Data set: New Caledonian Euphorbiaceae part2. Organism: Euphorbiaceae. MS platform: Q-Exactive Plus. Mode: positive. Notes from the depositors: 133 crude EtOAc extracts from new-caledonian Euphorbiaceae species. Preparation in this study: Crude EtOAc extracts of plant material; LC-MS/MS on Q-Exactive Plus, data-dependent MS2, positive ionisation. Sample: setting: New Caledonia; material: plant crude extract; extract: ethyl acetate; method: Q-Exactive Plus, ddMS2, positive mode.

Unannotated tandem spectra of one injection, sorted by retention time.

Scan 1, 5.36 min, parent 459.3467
81.070:22 93.070:16 95.086:48 107.086:31 109.101:34 119.086:33 121.101:46 123.117:29 133.101:19 135.117:53 137.096:15 147.117:23 149.133:25 161.132:21 163.148:21 165.092:20 165.128:15 173.132:23 175.148:20 183.102:18 187.148:17 189.164:30 191.179:100 193.122:16 203.179:18 423.325:65 441.336:19 459.347:57

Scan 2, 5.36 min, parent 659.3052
112.037:10 221.090:14 270.110:4 341.147:23 369.142:57 370.145:7 422.205:16 468.211:100 469.214:14 489.200:42 490.203:5 539.249:33 540.249:8 542.261:8 588.269:25 589.269:9 631.312:17 659.304:49

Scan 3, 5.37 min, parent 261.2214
67.055:18 69.071:34 81.070:41 83.086:19 93.070:48 95.086:54 105.070:34 107.086:56 109.101:37 119.086:45 121.101:70 123.117:17 131.086:18 133.101:48 135.117:45 145.101:38 147.117:76 149.132:23 159.117:40 161.132:56 173.132:28 175.148:17 187.148:47 201.164:32 203.179:100 215.179:26 243.211:62 261.221:34

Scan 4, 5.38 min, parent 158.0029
55.935:11 74.938:15 76.934:9 78.998:18 92.948:4 97.008:31 102.092:6 106.992:96 115.964:43 117.960:30 125.003:100 128.951:13 133.975:6 135.945:6 135.970:5

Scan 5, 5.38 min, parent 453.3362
81.070:42 93.070:37 95.086:77 105.070:41 107.086:67 109.101:56 119.086:76 121.101:59 123.117:28 133.101:47 135.117:36 145.101:54 147.117:41 149.132:27 159.117:56 161.132:48 163.148:27 173.132:40 175.148:50 177.164:27 187.148:67 189.164:89 199.148:28 201.164:100 203.180:47 213.164:37 215.179:49 407.331:27

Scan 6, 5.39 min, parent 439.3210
81.070:26 95.086:60 105.070:19 107.086:46 109.101:45 119.086:42 121.101:37 123.117:23 133.101:31 135.080:21 135.117:25 145.101:21 147.080:30 147.117:33 149.132:30 159.116:19 161.096:82 161.132:46 163.148:30 175.148:39 177.163:31 185.133:24 187.148:48 189.127:52 189.164:49 191.179:20 201.164:27 203.179:100

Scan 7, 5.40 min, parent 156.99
74.938:30 78.998:11 92.948:9 97.008:18 106.992:57 115.964:100 125.003:58 133.975:17

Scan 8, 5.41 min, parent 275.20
55.055:21 64.052:20 67.055:24 69.070:21 79.055:20 81.070:38 83.086:11 91.055:44 93.070:28 95.086:32 105.070:75 107.049:10 107.086:24 109.102:13 117.070:12 119.086:68 121.101:17 131.086:27 133.101:100 135.117:10 145.101:33 147.117:68 149.096:9 159.117:22 161.132:20 173.132:10 257.190:14 275.200:87

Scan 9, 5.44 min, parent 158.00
55.935:11 74.938:17 76.933:11 78.997:18 92.948:5 97.008:30 102.092:6 106.992:96 115.964:46 117.960:34 125.003:100 128.951:13 133.975:8 135.945:7 135.970:6

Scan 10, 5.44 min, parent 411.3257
67.055:13 69.070:19 81.070:41 93.070:41 95.086:92 105.070:33 107.086:67 109.101:58 119.086:53 121.101:43 123.117:18 133.101:44 135.117:35 145.101:23 147.117:36 149.132:26 159.117:31 161.132:78 163.148:100 171.117:12 173.132:16 175.148:81 177.164:16 185.132:16 187.148:17 189.164:35 203.179:83 205.195:14

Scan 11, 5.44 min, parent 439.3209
81.070:30 93.070:20 95.086:60 107.086:48 109.101:41 119.086:41 121.101:42 133.101:28 135.117:24 145.101:20 147.081:17 147.117:24 149.132:23 159.117:19 161.096:100 161.132:59 163.148:21 175.112:19 175.148:27 177.163:19 185.132:20 187.148:28 189.127:63 189.163:32 201.164:19 203.179:60 215.143:20 215.178:17

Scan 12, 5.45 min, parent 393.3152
81.070:40 93.070:35 95.086:100 105.070:33 107.086:88 109.101:57 119.086:53 121.101:55 133.101:35 135.117:25 145.101:30 147.117:32 149.023:30 149.133:26 159.117:39 161.096:21 161.132:51 163.148:27 173.132:30 175.148:44 187.148:43 189.127:31 189.164:22 201.163:21 203.180:23 213.164:22 215.143:23 215.179:21

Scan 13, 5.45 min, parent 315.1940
95.086:5 109.101:5 131.086:4 147.080:4 187.112:100 188.115:8 199.112:11 213.127:6 227.143:7 269.190:6 315.195:14

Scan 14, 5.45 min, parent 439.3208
81.070:44 93.070:22 95.086:100 105.070:30 107.086:70 109.101:50 119.086:50 121.101:59 123.117:23 133.102:46 135.117:35 137.096:22 145.101:25 147.117:29 149.132:36 159.117:27 161.096:87 161.133:74 163.148:37 173.132:37 175.111:28 175.148:22 187.148:39 189.127:74 189.164:34 190.131:22 203.180:60 215.179:21

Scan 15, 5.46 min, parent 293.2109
55.055:13 57.034:25 67.055:21 69.070:14 79.055:20 81.070:45 83.086:12 91.055:17 93.070:26 95.049:12 95.086:24 105.070:20 107.086:25 109.065:11 109.101:14 117.070:10 119.086:26 121.101:15 123.081:9 131.086:16 133.101:26 145.101:11 147.117:14 149.097:9 159.116:9 219.174:100 220.178:11 275.200:14

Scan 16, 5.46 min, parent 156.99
74.938:30 78.997:9 92.948:9 97.008:16 106.992:51 115.964:100 125.003:54 133.975:16

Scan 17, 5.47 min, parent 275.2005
55.055:16 57.034:23 67.055:26 69.071:20 79.055:19 81.070:40 83.086:16 91.055:49 93.070:35 95.086:37 105.070:82 107.086:33 109.102:19 117.070:13 119.086:80 121.101:23 131.086:29 133.101:100 135.117:13 145.101:32 147.117:66 149.096:11 159.117:27 161.132:21 173.132:11 219.174:43 257.190:13 275.200:81

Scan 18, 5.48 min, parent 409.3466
81.070:59 93.070:30 95.086:100 107.086:69 109.102:56 119.086:42 121.101:63 123.117:32 133.101:39 135.117:52 145.101:32 147.117:41 149.132:88 159.117:36 161.133:33 163.148:79 175.148:36 177.164:32 187.148:55 189.164:40 201.164:32 203.179:35 215.179:40 229.195:28 239.180:29 255.211:40 269.226:27 409.346:58

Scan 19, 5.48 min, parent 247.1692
55.055:8 69.070:7 81.070:8 83.086:7 93.070:14 95.086:22 105.070:14 107.086:27 109.101:7 119.086:42 121.101:14 131.086:18 133.101:65 145.101:32 147.117:15 159.117:37 161.132:11 163.075:11 173.096:7 173.132:21 177.091:45 187.112:7 191.107:10 201.164:100 202.167:12 203.180:6 229.159:8 247.169:12

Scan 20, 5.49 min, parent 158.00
55.935:10 74.938:17 76.934:10 78.998:17 92.949:5 97.008:30 102.092:6 106.992:95 115.964:47 117.960:34 125.003:100 128.951:13 133.975:8 135.945:6 135.970:6

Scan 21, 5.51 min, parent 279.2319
55.055:14 57.071:19 67.055:42 69.071:28 71.050:26 71.086:11 79.055:15 81.070:93 83.086:23 93.070:54 95.086:100 105.070:17 107.086:44 109.101:51 119.086:47 121.101:73 123.117:28 133.101:30 135.117:66 145.102:12 147.117:25 149.023:68 149.133:13 153.127:13 161.133:15 163.148:12 173.133:16 175.148:87

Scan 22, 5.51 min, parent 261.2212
69.070:27 81.070:63 83.086:19 93.070:65 95.086:83 105.070:38 107.086:73 109.101:53 119.086:61 121.101:100 123.117:20 131.086:18 133.101:42 135.117:75 145.101:35 147.117:61 149.133:33 159.117:43 161.133:39 163.148:19 173.133:56 175.148:79 187.148:48 201.164:30 203.179:70 215.179:42 243.211:66 261.220:39

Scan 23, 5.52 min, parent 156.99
74.938:31 78.998:8 92.948:9 97.008:15 106.992:46 115.964:100 125.003:49 133.975:17

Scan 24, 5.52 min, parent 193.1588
64.014:12 69.070:34 71.050:28 81.070:24 85.065:20 93.070:43 95.049:33 95.086:32 97.102:16 99.081:9 105.070:15 107.086:45 109.065:100 109.101:32 111.081:11 111.117:13 119.086:46 121.101:16 123.081:11 123.117:38 133.101:42 135.044:9 135.117:98 137.096:26 149.132:15 151.111:12 175.148:78 193.159:97

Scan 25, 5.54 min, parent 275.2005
55.055:36 67.055:50 69.070:24 79.055:47 81.070:48 83.086:26 91.055:52 93.070:44 95.086:40 105.070:81 107.049:20 107.086:65 109.101:43 117.070:15 119.086:78 121.101:30 131.085:24 133.101:89 135.080:13 145.101:38 147.117:73 149.096:100 159.117:30 161.133:20 173.133:14 229.194:18 257.189:21 275.200:83

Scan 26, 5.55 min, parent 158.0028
55.935:9 74.938:20 76.933:12 78.998:18 92.948:6 97.008:30 102.092:6 106.992:96 115.964:50 117.960:39 125.003:100 128.951:13 133.975:8 135.945:6 135.970:6

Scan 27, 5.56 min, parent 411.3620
67.055:13 69.070:18 81.070:56 83.086:14 93.070:33 95.086:100 105.070:25 107.086:53 109.101:56 119.086:34 121.101:56 123.117:32 133.101:38 135.117:87 137.132:42 145.101:13 147.117:37 149.132:42 159.117:19 161.132:39 163.148:49 175.148:30 177.164:20 187.147:14 189.164:28 191.179:23 203.180:22 217.195:18

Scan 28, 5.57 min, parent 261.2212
55.055:24 69.070:59 81.070:89 83.086:23 93.070:70 95.086:88 97.102:32 99.081:31 105.070:30 107.086:81 109.101:53 119.086:44 121.101:100 123.117:20 133.101:45 135.117:92 145.101:36 147.117:91 149.132:39 159.117:48 161.132:67 173.132:47 187.148:64 201.164:36 203.179:93 215.180:23 243.210:69 261.221:30

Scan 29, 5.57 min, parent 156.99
74.938:30 78.998:8 92.948:10 97.008:14 106.992:46 115.964:100 125.003:48 133.975:17

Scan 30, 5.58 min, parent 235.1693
57.071:35 95.086:2 133.101:2 179.106:47 180.110:5 235.169:100

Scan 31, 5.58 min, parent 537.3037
59.979:1 64.054:11 105.070:1 123.989:1 185.042:2 203.052:8 236.869:1 259.079:5 301.202:4 310.091:1 537.303:100

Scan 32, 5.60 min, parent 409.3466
81.070:44 83.086:14 93.070:26 95.086:100 105.070:33 107.086:65 109.101:50 119.086:39 121.101:48 123.117:24 133.101:33 135.117:35 145.101:26 147.117:38 149.132:47 159.117:26 161.132:31 163.148:31 173.132:20 175.148:33 177.163:27 187.148:48 189.164:29 201.164:23 203.179:25 213.164:16 215.179:15 255.210:14

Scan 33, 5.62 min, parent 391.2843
57.071:13 69.070:12 71.086:13 81.070:14 95.086:27 107.086:10 109.101:16 121.101:12 133.101:13 135.117:8 145.101:15 149.023:100 149.133:9 159.117:9 171.117:9 173.132:9 183.117:8 185.133:10 187.148:18 199.148:8 201.164:9 211.148:9 213.164:12 239.179:11 253.195:9 267.211:9 295.242:20 321.258:8

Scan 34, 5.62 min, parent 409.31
55.055:21 69.071:29 81.070:46 83.086:73 93.070:32 95.086:100 105.070:35 107.086:89 109.102:56 119.086:81 121.102:78 123.117:27 131.086:27 133.101:44 135.117:48 145.101:43 147.117:47 149.133:39 159.117:46 161.133:43 163.148:37 173.133:37 175.148:60 177.164:45 187.148:70 189.164:36 201.164:40 203.180:25

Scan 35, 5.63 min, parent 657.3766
64.019:14 187.037:100 493.330:38 494.331:9 657.376:66

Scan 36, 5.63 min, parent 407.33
81.070:22 93.070:16 95.086:54 105.070:22 107.086:35 109.102:26 119.086:45 121.102:32 131.086:13 133.101:27 135.117:20 145.101:41 147.117:22 149.133:17 159.117:30 161.133:19 163.112:16 171.117:13 173.133:35 175.148:26 177.164:14 185.133:17 187.148:100 189.164:19 199.148:15 201.164:46 213.164:11 407.331:25

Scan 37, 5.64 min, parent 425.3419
81.071:50 93.070:38 95.086:83 105.070:34 107.086:89 109.102:80 119.086:76 121.102:76 123.117:60 131.086:29 133.101:71 135.117:66 145.101:43 147.117:100 149.133:42 159.117:39 161.133:48 163.148:34 173.133:39 175.148:48 177.164:37 187.148:64 189.164:65 201.164:60 203.179:33 205.159:44 215.179:27 407.331:52

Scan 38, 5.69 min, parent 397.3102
64.054:6 69.070:8 81.070:19 83.086:6 93.070:11 95.086:35 105.070:12 107.086:21 109.102:25 119.086:19 121.101:36 123.117:14 133.101:26 135.117:28 137.133:12 147.117:78 149.133:17 159.117:9 161.133:100 162.136:8 163.148:15 173.132:8 175.148:10 187.148:10 189.164:16 191.179:26 203.180:22 217.195:8

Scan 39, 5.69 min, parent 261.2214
67.055:39 69.070:39 79.055:45 81.070:81 83.086:19 93.070:86 95.086:83 97.102:19 99.081:20 105.070:31 107.086:96 109.101:41 119.086:36 121.101:100 131.086:24 133.101:36 135.117:83 145.101:32 147.117:59 149.132:59 159.117:31 161.132:48 163.148:39 173.133:31 187.148:35 203.179:41 243.211:72 261.221:62

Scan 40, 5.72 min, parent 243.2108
67.055:11 69.071:7 79.055:6 81.070:19 83.086:5 91.055:9 93.070:9 95.086:20 105.070:12 107.086:12 109.102:17 119.086:18 121.102:23 123.117:9 131.086:21 133.101:23 135.117:20 145.101:26 147.117:29 149.133:10 159.117:24 161.133:39 173.133:37 175.148:7 187.148:30 201.164:13 215.179:5 243.211:100

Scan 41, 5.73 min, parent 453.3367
57.071:12 67.055:11 69.070:19 81.070:69 83.086:13 93.070:11 95.086:98 105.070:10 107.086:17 109.101:46 119.086:16 121.101:19 123.117:51 133.101:13 135.117:18 137.132:100 145.101:12 147.117:14 149.132:11 175.148:14 187.148:14 189.163:13 201.164:15 211.148:10 217.159:12 227.143:12 407.330:15 453.340:13

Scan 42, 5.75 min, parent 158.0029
55.935:9 74.938:24 76.934:15 78.998:17 92.948:8 94.944:5 97.008:31 102.092:8 106.992:98 115.964:66 117.960:47 125.003:100 128.951:11 133.975:11 135.946:6 135.970:8

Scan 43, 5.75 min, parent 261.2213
57.070:19 67.055:46 69.070:29 79.055:46 81.070:85 83.086:23 93.070:100 95.086:81 105.070:30 107.086:98 109.101:44 119.086:39 121.101:93 131.086:30 133.101:50 135.117:82 145.101:40 147.117:43 149.133:61 159.117:35 161.133:37 163.148:39 173.133:35 187.148:32 201.164:22 215.179:21 243.211:71 261.221:73

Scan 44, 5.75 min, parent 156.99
74.938:29 78.998:6 92.948:9 97.008:11 106.992:35 115.964:100 125.003:38 133.975:18

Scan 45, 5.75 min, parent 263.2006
56.965:5 67.055:12 69.070:5 71.050:6 79.055:6 81.070:23 93.070:12 95.086:99 96.089:6 105.070:7 107.086:27 109.065:8 109.101:11 119.086:6 121.101:29 123.081:100 123.117:5 124.084:5 125.096:8 133.101:9 135.117:6 137.096:22 139.112:6 151.112:6 187.148:15 227.179:6 245.189:5 263.200:5

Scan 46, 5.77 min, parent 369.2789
67.055:26 69.070:57 81.070:87 83.086:28 93.070:49 95.086:100 105.070:58 107.086:86 109.101:96 119.086:58 121.101:80 123.117:40 127.112:26 131.085:30 133.101:68 135.117:53 145.101:52 147.080:47 147.117:59 149.133:30 159.117:67 161.132:45 173.132:44 187.148:26 201.163:31 203.179:27 255.211:27 369.278:33

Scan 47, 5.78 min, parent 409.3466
69.070:12 81.070:29 93.070:20 95.086:75 105.070:17 107.086:56 109.101:43 119.086:24 121.101:55 123.117:15 133.101:33 135.117:28 145.101:12 147.117:32 149.132:57 159.117:12 161.132:22 163.112:16 163.148:35 175.148:38 177.164:72 187.148:27 189.164:33 191.179:13 201.164:15 203.179:100 204.183:9 205.159:53

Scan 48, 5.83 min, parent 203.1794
55.055:4 67.055:6 69.070:12 81.070:25 83.086:5 84.960:13 91.054:8 93.070:11 95.086:48 105.070:43 107.086:28 109.101:43 119.086:36 121.101:17 123.117:8 133.101:75 134.104:5 135.117:5 145.101:4 147.117:92 148.120:7 160.124:4 161.132:28 162.974:4 175.148:16 203.179:100

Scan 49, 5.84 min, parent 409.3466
69.070:10 81.070:30 93.070:22 95.086:71 105.070:17 107.086:54 109.101:41 119.086:25 121.101:52 123.117:12 133.101:29 135.117:24 145.101:12 147.117:26 149.132:53 159.117:12 161.132:20 163.112:16 163.148:35 175.148:40 177.164:74 187.148:25 189.163:34 191.179:13 201.163:12 203.179:100 204.182:9 205.158:52

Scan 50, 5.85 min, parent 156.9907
74.938:29 78.998:6 92.949:9 97.008:11 106.992:35 115.964:100 125.003:34 133.975:18

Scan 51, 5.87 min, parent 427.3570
69.070:16 81.070:38 83.086:14 93.070:26 95.086:100 105.070:23 107.086:63 109.101:70 119.086:40 121.101:61 123.117:24 133.101:42 135.117:55 145.101:19 147.117:33 149.132:41 159.117:22 161.132:41 163.148:36 173.132:15 175.148:57 177.164:35 187.148:22 189.164:42 191.179:16 201.164:22 203.179:45 205.159:33
